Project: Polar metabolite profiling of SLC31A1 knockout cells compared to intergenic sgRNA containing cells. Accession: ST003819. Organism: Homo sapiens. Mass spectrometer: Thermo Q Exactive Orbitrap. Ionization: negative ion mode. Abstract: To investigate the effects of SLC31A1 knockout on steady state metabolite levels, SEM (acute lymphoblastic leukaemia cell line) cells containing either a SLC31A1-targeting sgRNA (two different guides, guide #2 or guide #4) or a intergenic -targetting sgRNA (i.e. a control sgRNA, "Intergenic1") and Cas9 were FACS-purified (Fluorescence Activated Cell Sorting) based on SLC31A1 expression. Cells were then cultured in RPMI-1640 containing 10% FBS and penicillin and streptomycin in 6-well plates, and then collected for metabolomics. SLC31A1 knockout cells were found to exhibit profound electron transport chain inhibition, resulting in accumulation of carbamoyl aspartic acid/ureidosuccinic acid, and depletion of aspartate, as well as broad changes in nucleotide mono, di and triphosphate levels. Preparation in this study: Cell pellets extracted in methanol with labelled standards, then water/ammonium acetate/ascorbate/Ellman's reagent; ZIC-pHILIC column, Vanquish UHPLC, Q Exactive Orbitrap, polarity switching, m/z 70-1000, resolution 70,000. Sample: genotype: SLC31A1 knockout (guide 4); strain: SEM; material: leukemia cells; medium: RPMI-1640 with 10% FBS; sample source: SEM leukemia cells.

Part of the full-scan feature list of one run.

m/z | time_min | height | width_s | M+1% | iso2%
138.020 | 0.35 | 5.4e5 | 17 | - | -
121.029 | 0.37 | 2.6e5 | 30 | - | -
138.020 | 0.52 | 5.9e5 | 10 | - | -
106.041 | 0.60 | 2.3e5 | 5 | - | -
246.975 | 0.66 | 2.0e5 | 60 | 15 | -
138.020 | 0.72 | 5.8e5 | 6 | - | -
135.030 | 0.74 | 3.7e5 | 16 | - | -
80.965 | 0.76 | 3.8e5 | 45 | - | -
138.020 | 0.82 | 6.0e5 | 13 | - | -
121.029 | 0.82 | 2.3e5 | 11 | - | -
116.928 | 0.84 | 9.7e5 | 82 | - | -
135.030 | 0.86 | 3.7e5 | 23 | - | -
138.020 | 1.02 | 5.9e5 | 6 | - | -
135.030 | 1.21 | 3.4e5 | 5 | - | -
192.912 | 1.25 | 1.7e5 | 79 | - | -
135.030 | 1.39 | 3.2e5 | 10 | - | -
138.020 | 1.41 | 6.0e5 | 24 | - | -
135.029 | 1.47 | 3.3e5 | 27 | - | -
836.551 | 1.51 | 9.0e5 | 12 | 49 | -
747.521 | 1.51 | 7.0e5 | 10 | - | -
786.535 | 1.51 | 5.7e5 | 10 | 49 | -
865.509 | 1.51 | 5.6e5 | 9 | 51 | 29
775.555 | 1.51 | 4.6e5 | 12 | - | -
911.570 | 1.51 | 3.8e5 | 12 | 60 | -
909.555 | 1.51 | 3.5e5 | 9 | 47 | -
819.523 | 1.51 | 2.7e5 | 9 | 38 | -
859.540 | 1.51 | 1.6e5 | 10 | - | -
834.533 | 1.53 | 1.0e6 | 12 | 60 | -
883.540 | 1.53 | 1.0e6 | 12 | 55 | -
534.302 | 1.53 | 7.5e5 | 9 | 29 | -
861.556 | 1.53 | 5.9e5 | 10 | 56 | -
812.550 | 1.53 | 3.7e5 | 13 | - | -
746.516 | 1.53 | 3.2e5 | 15 | - | -
810.534 | 1.53 | 2.8e5 | 13 | 43 | -
98.398 | 1.53 | 2.3e5 | 10 | - | -
945.361 | 1.53 | 1.9e5 | 9 | 58 | -
773.539 | 1.53 | 1.7e5 | 12 | - | -
484.305 | 1.55 | 2.0e6 | 9 | 24 | -
626.273 | 1.55 | 1.2e6 | 9 | 27 | 7
748.533 | 1.55 | 7.5e5 | 18 | 48 | -
863.571 | 1.55 | 5.5e5 | 13 | 49 | 16
760.519 | 1.55 | 4.6e5 | 18 | 48 | -
456.274 | 1.55 | 3.8e5 | 8 | 26 | -
774.549 | 1.55 | 3.6e5 | 23 | - | -
72.703 | 1.55 | 2.5e5 | 8 | - | -
857.525 | 1.55 | 2.2e5 | 8 | - | -
312.291 | 1.57 | 1.3e6 | 8 | 20 | -
284.260 | 1.57 | 8.8e5 | 10 | 18 | -
434.309 | 1.57 | 7.2e5 | 9 | 31 | -
328.286 | 1.57 | 6.0e5 | 7 | - | -
282.280 | 1.57 | 4.7e5 | 8 | - | -
776.563 | 1.57 | 3.4e5 | 13 | - | -
165.041 | 1.57 | 3.4e5 | 9 | - | -
913.585 | 1.57 | 2.2e5 | 10 | 35 | -
698.562 | 1.57 | 1.8e5 | 12 | - | -
395.263 | 1.57 | 1.6e5 | 7 | - | -
473.282 | 1.59 | 4.7e5 | 10 | 30 | -
697.295 | 1.59 | 3.8e5 | 8 | 50 | -
536.504 | 1.59 | 3.1e5 | 8 | 30 | -
381.247 | 1.59 | 2.5e5 | 8 | - | -
239.060 | 1.59 | 2.4e5 | 10 | - | -
223.028 | 1.59 | 2.2e5 | 10 | - | -
818.560 | 1.61 | 1.3e6 | 20 | 47 | -
766.546 | 1.61 | 1.2e6 | 25 | - | -
750.550 | 1.61 | 1.0e6 | 26 | 52 | 26
742.542 | 1.61 | 7.9e5 | 28 | 45 | -
764.529 | 1.61 | 7.6e5 | 16 | 49 | -
722.516 | 1.61 | 6.0e5 | 15 | 45 | -
892.576 | 1.61 | 5.0e5 | 18 | 53 | -
894.591 | 1.61 | 4.8e5 | 15 | 55 | -
367.231 | 1.61 | 2.4e5 | 9 | - | -
337.205 | 1.61 | 1.6e5 | 6 | - | -
336.327 | 1.62 | 1.7e6 | 11 | 23 | -
421.227 | 1.62 | 1.1e6 | 10 | 17 | -
870.592 | 1.62 | 9.0e5 | 15 | 51 | -
793.547 | 1.62 | 7.7e5 | 22 | - | -
866.561 | 1.62 | 5.3e5 | 15 | 46 | -
860.615 | 1.62 | 3.4e5 | 23 | - | -
777.569 | 1.62 | 1.9e5 | 10 | - | -
821.579 | 1.64 | 1.8e6 | 31 | - | -
868.577 | 1.64 | 8.8e5 | 14 | 65 | -
686.425 | 1.64 | 4.8e5 | 8 | - | -
700.441 | 1.64 | 4.0e5 | 7 | - | -
307.195 | 1.64 | 2.9e5 | 8 | - | -
353.216 | 1.64 | 2.8e5 | 9 | - | -
393.769 | 1.64 | 2.3e5 | 13 | - | -
850.615 | 1.64 | 2.3e5 | 9 | - | -
337.185 | 1.64 | 2.2e5 | 9 | - | -
323.190 | 1.64 | 2.1e5 | 6 | - | -
281.249 | 1.66 | 1.5e6 | 16 | 16 | -
183.011 | 1.66 | 9.1e5 | 14 | - | -
744.557 | 1.66 | 8.5e5 | 43 | - | -
844.578 | 1.66 | 6.3e5 | 21 | 55 | -
269.248 | 1.66 | 4.6e5 | 14 | - | -
806.596 | 1.66 | 3.1e5 | 7 | - | -
205.160 | 1.66 | 2.9e5 | 3 | - | -
297.136 | 1.66 | 2.5e5 | 5 | - | -
616.474 | 1.66 | 1.8e5 | 5 | - | -
792.544 | 1.68 | 1.6e6 | 25 | - | -
848.608 | 1.68 | 1.6e6 | 43 | - | -
265.148 | 1.68 | 1.3e6 | 9 | - | -
323.169 | 1.68 | 7.8e5 | 14 | - | -
798.253 | 1.70 | 1.7e6 | 8 | 26 | -
268.983 | 1.70 | 8.6e5 | 8 | - | -
295.138 | 1.70 | 8.6e5 | 14 | - | -
298.943 | 1.70 | 8.2e5 | 7 | - | -
764.569 | 1.70 | 6.7e5 | 24 | - | -
318.980 | 1.70 | 4.0e5 | 8 | - | -
182.028 | 1.70 | 3.6e5 | 13 | - | -
353.975 | 1.70 | 3.5e5 | 13 | - | -
843.565 | 1.70 | 3.2e5 | 14 | - | -
327.164 | 1.70 | 3.2e5 | 17 | - | -
153.988 | 1.70 | 3.0e5 | 15 | - | -
80.131 | 1.70 | 2.2e5 | 7 | - | -
106.995 | 1.70 | 2.1e5 | 6 | - | -
309.153 | 1.72 | 1.3e6 | 13 | 26 | 28
151.981 | 1.72 | 1.0e6 | 11 | - | -
337.012 | 1.72 | 9.8e5 | 11 | - | -
379.039 | 1.72 | 9.4e5 | 13 | - | -
878.978 | 1.72 | 8.4e5 | 10 | 59 | -
379.210 | 1.72 | 6.2e5 | 8 | - | -
94.225 | 1.72 | 6.1e5 | 8 | - | -
426.987 | 1.72 | 5.9e5 | 10 | - | -
154.003 | 1.72 | 5.9e5 | 14 | - | -
822.582 | 1.72 | 5.7e5 | 32 | - | -
289.023 | 1.72 | 5.5e5 | 8 | - | -
108.003 | 1.72 | 5.5e5 | 8 | - | -
110.991 | 1.72 | 5.4e5 | 16 | - | -
279.163 | 1.72 | 5.3e5 | 9 | - | -
226.027 | 1.72 | 5.2e5 | 15 | - | -
423.234 | 1.72 | 5.1e5 | 7 | - | -
379.046 | 1.72 | 5.0e5 | 10 | - | -
135.030 | 1.72 | 4.9e5 | 39 | - | -
225.010 | 1.72 | 4.2e5 | 16 | - | -
288.016 | 1.72 | 4.0e5 | 11 | - | -
225.929 | 1.72 | 3.6e5 | 11 | - | -
279.233 | 1.72 | 3.5e5 | 11 | - | -
154.962 | 1.72 | 3.4e5 | 10 | - | -
153.945 | 1.72 | 3.2e5 | 13 | - | -
81.688 | 1.72 | 3.1e5 | 11 | - | -
79.957 | 1.72 | 3.0e5 | 11 | - | -
170.995 | 1.72 | 2.5e5 | 13 | - | -
124.994 | 1.72 | 2.3e5 | 16 | - | -
107.991 | 1.72 | 2.1e5 | 11 | - | -
79.956 | 1.72 | 2.1e5 | 7 | - | -
339.163 | 1.72 | 2.1e5 | 9 | - | -
94.114 | 1.74 | 2.2e6 | 10 | - | -
259.984 | 1.74 | 1.7e6 | 14 | - | -
168.966 | 1.74 | 1.4e6 | 13 | - | -
227.202 | 1.74 | 1.3e6 | 10 | - | -
447.135 | 1.74 | 1.3e6 | 14 | - | -
391.024 | 1.74 | 1.2e6 | 11 | - | -
185.969 | 1.74 | 1.1e6 | 15 | - | -
456.963 | 1.74 | 8.9e5 | 8 | - | -
815.033 | 1.74 | 8.5e5 | 9 | 48 | -
290.990 | 1.74 | 7.9e5 | 14 | - | -
105.751 | 1.74 | 6.8e5 | 13 | - | -
485.992 | 1.74 | 5.8e5 | 11 | - | -
689.156 | 1.74 | 5.2e5 | 9 | - | -
218.986 | 1.74 | 5.1e5 | 5 | - | -
289.980 | 1.74 | 4.4e5 | 8 | - | -
81.689 | 1.74 | 4.0e5 | 10 | - | -
80.131 | 1.74 | 3.5e5 | 6 | - | -
83.246 | 1.74 | 3.1e5 | 6 | - | -
325.148 | 1.74 | 2.9e5 | 13 | - | -
164.018 | 1.74 | 2.9e5 | 15 | - | -
528.272 | 1.74 | 2.8e5 | 18 | - | -
277.975 | 1.74 | 2.6e5 | 16 | - | -
373.991 | 1.74 | 2.3e5 | 16 | - | -
81.800 | 1.74 | 1.6e5 | 8 | - | -
224.002 | 1.76 | 2.1e6 | 11 | - | -
420.033 | 1.76 | 1.6e6 | 13 | 34 | -
763.566 | 1.76 | 1.4e6 | 24 | - | -
763.208 | 1.76 | 1.2e6 | 11 | 35 | -
849.612 | 1.76 | 9.3e5 | 40 | - | -
305.019 | 1.76 | 9.3e5 | 13 | - | -
378.806 | 1.76 | 8.2e5 | 16 | - | -
94.753 | 1.76 | 7.7e5 | 11 | - | -
94.113 | 1.76 | 7.6e5 | 10 | - | -
767.549 | 1.76 | 7.4e5 | 23 | - | -
363.978 | 1.76 | 7.2e5 | 14 | - | -
422.760 | 1.76 | 6.9e5 | 16 | - | -
842.562 | 1.76 | 5.8e5 | 18 | - | -
257.990 | 1.76 | 5.7e5 | 13 | - | -
241.217 | 1.76 | 5.2e5 | 13 | - | -
150.014 | 1.76 | 5.1e5 | 11 | - | -
230.994 | 1.76 | 4.9e5 | 8 | - | -
794.557 | 1.76 | 4.9e5 | 20 | - | -
341.060 | 1.76 | 4.5e5 | 11 | - | -
297.243 | 1.76 | 4.1e5 | 13 | - | -
253.217 | 1.76 | 3.9e5 | 13 | - | -
388.061 | 1.76 | 3.7e5 | 13 | - | -
303.016 | 1.76 | 3.2e5 | 8 | - | -
229.986 | 1.76 | 2.9e5 | 15 | - | -
94.335 | 1.76 | 1.9e5 | 10 | - | -
123.999 | 1.78 | 1.3e6 | 13 | - | -
299.202 | 1.78 | 1.1e6 | 11 | - | -
832.988 | 1.78 | 8.6e5 | 8 | 44 | -
179.017 | 1.78 | 8.2e5 | 13 | - | -
382.998 | 1.78 | 8.1e5 | 9 | - | -
334.001 | 1.78 | 6.5e5 | 11 | - | -
423.224 | 1.78 | 5.7e5 | 13 | - | -
716.527 | 1.78 | 3.9e5 | 22 | - | -
195.012 | 1.78 | 3.1e5 | 8 | - | -
267.024 | 1.78 | 2.1e5 | 9 | - | -
170.962 | 1.78 | 1.8e5 | 8 | - | -
212.002 | 1.80 | 1.7e6 | 10 | - | -
455.972 | 1.80 | 1.3e6 | 14 | - | -
248.080 | 1.80 | 1.2e6 | 9 | 25 | -
122.991 | 1.80 | 7.1e5 | 11 | - | -
135.986 | 1.80 | 6.2e5 | 13 | - | -
106.041 | 1.80 | 5.7e5 | 8 | - | -
339.254 | 1.80 | 5.6e5 | 15 | - | -
214.000 | 1.80 | 4.8e5 | 10 | - | -
522.921 | 1.80 | 4.7e5 | 15 | - | -
745.561 | 1.80 | 4.2e5 | 43 | - | -
321.002 | 1.80 | 3.9e5 | 7 | - | -
226.108 | 1.80 | 3.8e5 | 11 | - | -
316.011 | 1.80 | 3.8e5 | 11 | - | -
154.048 | 1.80 | 3.7e5 | 13 | - | -
806.560 | 1.80 | 3.6e5 | 21 | - | -
168.989 | 1.80 | 3.4e5 | 5 | - | -
305.976 | 1.80 | 3.1e5 | 9 | - | -
107.036 | 1.80 | 3.0e5 | 14 | - | -
239.129 | 1.80 | 2.8e5 | 7 | - | -
120.999 | 1.80 | 2.6e5 | 10 | - | -
427.136 | 1.80 | 2.3e5 | 11 | - | -
269.212 | 1.80 | 2.0e5 | 9 | - | -
274.002 | 1.82 | 2.0e6 | 7 | - | -
318.998 | 1.82 | 5.5e5 | 13 | - | -
301.218 | 1.82 | 4.6e5 | 11 | - | -
888.573 | 1.82 | 3.8e5 | 7 | - | -
205.160 | 1.82 | 2.8e5 | 11 | - | -
293.176 | 1.83 | 2.3e6 | 15 | 19 | -
393.022 | 1.83 | 1.3e6 | 14 | - | -
199.170 | 1.83 | 9.8e5 | 14 | - | -
506.977 | 1.83 | 3.7e5 | 8 | - | -
349.977 | 1.85 | 9.2e5 | 11 | - | -
309.171 | 1.85 | 8.7e5 | 9 | - | -
269.139 | 1.85 | 6.7e5 | 9 | - | -
503.973 | 1.85 | 5.8e5 | 13 | - | -
185.155 | 1.85 | 3.7e5 | 9 | - | -
379.197 | 1.85 | 2.8e5 | 7 | - | -
236.484 | 1.85 | 2.6e5 | 9 | - | -
258.007 | 1.87 | 7.5e5 | 7 | - | -
251.483 | 1.87 | 2.8e5 | 8 | - | -
357.135 | 1.87 | 2.2e5 | 15 | - | -
313.239 | 1.87 | 2.1e5 | 9 | - | -
499.100 | 1.87 | 2.1e5 | 12 | - | -
775.553 | 1.87 | 2.0e5 | 6 | - | -
832.575 | 1.87 | 1.9e5 | 13 | - | -
171.139 | 1.89 | 1.8e6 | 11 | 10 | -
456.974 | 1.89 | 1.2e6 | 11 | 33 | 41
639.901 | 1.89 | 9.7e5 | 13 | 25 | -
551.955 | 1.89 | 7.8e5 | 13 | 41 | -
350.985 | 1.89 | 7.0e5 | 10 | - | -
332.975 | 1.89 | 3.9e5 | 13 | - | -
505.970 | 1.89 | 2.7e5 | 5 | - | -
122.035 | 1.89 | 2.2e5 | 8 | - | -
251.165 | 1.89 | 2.0e5 | 8 | - | -
584.357 | 1.89 | 1.8e5 | 12 | - | -
317.212 | 1.91 | 2.6e5 | 16 | - | -
768.559 | 1.91 | 2.1e5 | 20 | - | -
579.936 | 1.91 | 1.9e5 | 13 | - | -
148.052 | 1.91 | 1.8e5 | 13 | - | -
96.977 | 1.91 | 1.7e5 | 32 | - | -
315.197 | 1.93 | 9.7e5 | 15 | 22 | -
165.041 | 1.93 | 6.3e5 | 9 | - | -
332.984 | 1.93 | 4.2e5 | 9 | - | -
515.991 | 1.93 | 2.7e5 | 10 | - | -
267.014 | 1.93 | 1.9e5 | 10 | - | -
262.064 | 1.93 | 1.9e5 | 8 | - | -
477.080 | 1.93 | 1.6e5 | 8 | - | -
376.973 | 1.95 | 3.2e5 | 12 | - | -
329.140 | 1.95 | 1.6e5 | 12 | - | -
354.962 | 1.97 | 7.7e5 | 10 | 18 | 44
285.995 | 1.97 | 3.2e5 | 9 | - | -
498.288 | 1.97 | 2.9e5 | 14 | 42 | -
197.049 | 1.97 | 2.0e5 | 5 | - | -
289.102 | 1.99 | 1.5e6 | 8 | 15 | -
373.130 | 1.99 | 1.1e6 | 13 | 30 | -
329.233 | 1.99 | 2.7e5 | 10 | - | -
778.971 | 1.99 | 1.9e5 | 10 | - | -
229.959 | 1.99 | 1.7e5 | 28 | - | -
212.012 | 2.01 | 1.3e6 | 8 | 13 | 38
591.944 | 2.01 | 1.1e6 | 12 | 26 | 15
575.949 | 2.01 | 5.9e5 | 12 | 29 | 14
323.034 | 2.01 | 3.1e5 | 8 | - | -
303.948 | 2.01 | 2.7e5 | 7 | - | -
167.038 | 2.01 | 2.6e5 | 6 | - | -
747.041 | 2.01 | 2.5e5 | 8 | 44 | -
371.219 | 2.01 | 2.3e5 | 10 | - | -
471.069 | 2.01 | 2.1e5 | 13 | - | -
318.968 | 2.01 | 2.1e5 | 10 | - | -
279.044 | 2.03 | 1.1e6 | 8 | 13 | -
226.181 | 2.03 | 4.4e5 | 23 | - | -
329.176 | 2.03 | 3.6e5 | 12 | 25 | -
757.101 | 2.03 | 2.7e5 | 10 | 59 | -
361.166 | 2.03 | 2.3e5 | 12 | - | -
182.038 | 2.05 | 4.6e5 | 9 | - | -
282.021 | 2.05 | 2.6e5 | 7 | - | -
344.027 | 2.06 | 2.3e5 | 8 | - | -
283.192 | 2.06 | 1.7e5 | 14 | - | -
214.018 | 2.08 | 4.3e5 | 7 | - | -
168.030 | 2.08 | 2.3e5 | 8 | - | -
209.009 | 2.10 | 1.2e6 | 9 | 10 | -
197.996 | 2.10 | 1.1e6 | 8 | 8 | 30
180.030 | 2.10 | 8.6e5 | 8 | 11 | -
208.025 | 2.10 | 4.9e5 | 13 | - | -
224.039 | 2.10 | 4.2e5 | 8 | - | -
448.307 | 2.10 | 2.8e5 | 13 | 27 | -
268.028 | 2.10 | 2.1e5 | 7 | - | -
393.981 | 2.12 | 9.6e5 | 9 | 14 | -
250.054 | 2.12 | 6.1e5 | 8 | 21 | -
136.040 | 2.12 | 4.6e5 | 9 | - | -
375.145 | 2.12 | 2.9e5 | 14 | - | -
353.052 | 2.12 | 2.8e5 | 8 | - | -
289.932 | 2.12 | 2.2e5 | 7 | - | -
596.962 | 2.12 | 2.2e5 | 13 | - | -
213.023 | 2.12 | 1.7e5 | 9 | - | -
457.053 | 2.14 | 2.1e6 | 8 | 23 | 8
413.064 | 2.14 | 4.8e5 | 8 | 26 | -
116.928 | 2.14 | 3.4e5 | 21 | - | -
517.989 | 2.14 | 2.7e5 | 9 | - | -
194.906 | 2.14 | 2.6e5 | 12 | - | -
331.192 | 2.14 | 2.6e5 | 22 | - | -
295.046 | 2.14 | 2.3e5 | 15 | - | -
184.017 | 2.14 | 2.1e5 | 6 | - | -
881.063 | 2.14 | 2.0e5 | 7 | - | -
187.007 | 2.14 | 1.6e5 | 6 | - | -
138.020 | 2.16 | 1.4e6 | 36 | - | -
224.057 | 2.16 | 6.9e5 | 8 | 10 | -
153.019 | 2.16 | 2.7e5 | 9 | - | -
366.063 | 2.16 | 2.2e5 | 9 | - | -
335.223 | 2.16 | 2.0e5 | 13 | - | -
260.050 | 2.16 | 1.9e5 | 14 | - | -
297.895 | 2.16 | 1.6e5 | 10 | - | -
297.025 | 2.18 | 6.9e5 | 12 | - | -
295.898 | 2.18 | 5.2e5 | 9 | - | -
312.055 | 2.18 | 3.0e5 | 8 | - | -
212.057 | 2.18 | 2.9e5 | 8 | - | -
228.160 | 2.20 | 7.1e5 | 7 | - | -
171.103 | 2.20 | 6.3e5 | 16 | - | -
223.025 | 2.20 | 5.2e5 | 10 | 14 | -
297.062 | 2.20 | 5.2e5 | 6 | - | -
681.047 | 2.20 | 2.0e5 | 7 | 33 | -
301.990 | 2.20 | 1.7e5 | 10 | - | -
210.041 | 2.22 | 1.3e6 | 8 | 9 | -
561.970 | 2.22 | 5.2e5 | 12 | - | -
195.030 | 2.22 | 2.8e5 | 9 | - | -
577.027 | 2.22 | 2.4e5 | 5 | - | -
349.203 | 2.22 | 2.0e5 | 25 | - | -
145.087 | 2.22 | 1.8e5 | 7 | - | -
166.051 | 2.24 | 4.8e5 | 9 | - | -
211.025 | 2.24 | 3.8e5 | 13 | - | -
449.048 | 2.24 | 2.8e5 | 21 | - | -
175.098 | 2.24 | 2.2e5 | 6 | - | -
207.012 | 2.24 | 2.1e5 | 9 | - | -
150.020 | 2.24 | 2.1e5 | 16 | - | -
382.017 | 2.24 | 2.1e5 | 8 | - | -
183.030 | 2.24 | 1.9e5 | 9 | - | -
226.036 | 2.24 | 1.8e5 | 9 | - | -
199.982 | 2.24 | 1.7e5 | 38 | - | -
151.993 | 2.24 | 1.6e5 | 6 | - | -
129.056 | 2.26 | 9.7e5 | 15 | - | -
334.050 | 2.26 | 3.2e5 | 14 | - | -
241.035 | 2.26 | 3.1e5 | 12 | - | -
212.020 | 2.26 | 3.1e5 | 12 | - | -
529.996 | 2.26 | 3.0e5 | 7 | 28 | -
93.034 | 2.26 | 2.9e5 | 10 | - | -
121.052 | 2.26 | 2.4e5 | 19 | - | -
261.061 | 2.26 | 2.4e5 | 7 | - | -
443.037 | 2.26 | 2.4e5 | 7 | - | -
145.052 | 2.26 | 1.6e5 | 10 | - | -
126.996 | 2.28 | 1.2e6 | 12 | - | -
143.980 | 2.28 | 7.1e5 | 12 | - | -
166.014 | 2.28 | 2.3e5 | 51 | - | -
122.036 | 2.28 | 1.9e5 | 30 | - | -
157.087 | 2.28 | 1.6e5 | 35 | - | -
246.034 | 2.30 | 3.9e5 | 16 | - | -
128.993 | 2.32 | 4.0e5 | 10 | - | -
148.985 | 2.32 | 2.0e5 | 23 | - | -
125.988 | 2.34 | 1.5e6 | 12 | - | -
140.035 | 2.34 | 5.1e5 | 12 | - | -
127.985 | 2.34 | 4.6e5 | 13 | - | -
232.024 | 2.34 | 1.8e5 | 12 | - | -
141.983 | 2.35 | 1.9e6 | 13 | 13 | -
169.014 | 2.35 | 7.2e5 | 9 | - | -
197.013 | 2.35 | 3.9e5 | 8 | - | -
178.981 | 2.35 | 3.5e5 | 20 | - | -
238.036 | 2.35 | 3.0e5 | 18 | - | -
257.030 | 2.35 | 2.7e5 | 14 | - | -
193.025 | 2.37 | 3.0e5 | 12 | - | -
155.035 | 2.37 | 1.7e5 | 15 | - | -
196.025 | 2.39 | 6.0e5 | 12 | - | -
148.988 | 2.39 | 5.3e5 | 14 | - | -
136.990 | 2.39 | 1.6e5 | 16 | - | -
180.999 | 2.41 | 2.9e5 | 14 | - | -
198.041 | 2.41 | 1.9e5 | 13 | - | -
152.035 | 2.43 | 1.1e6 | 14 | 12 | -
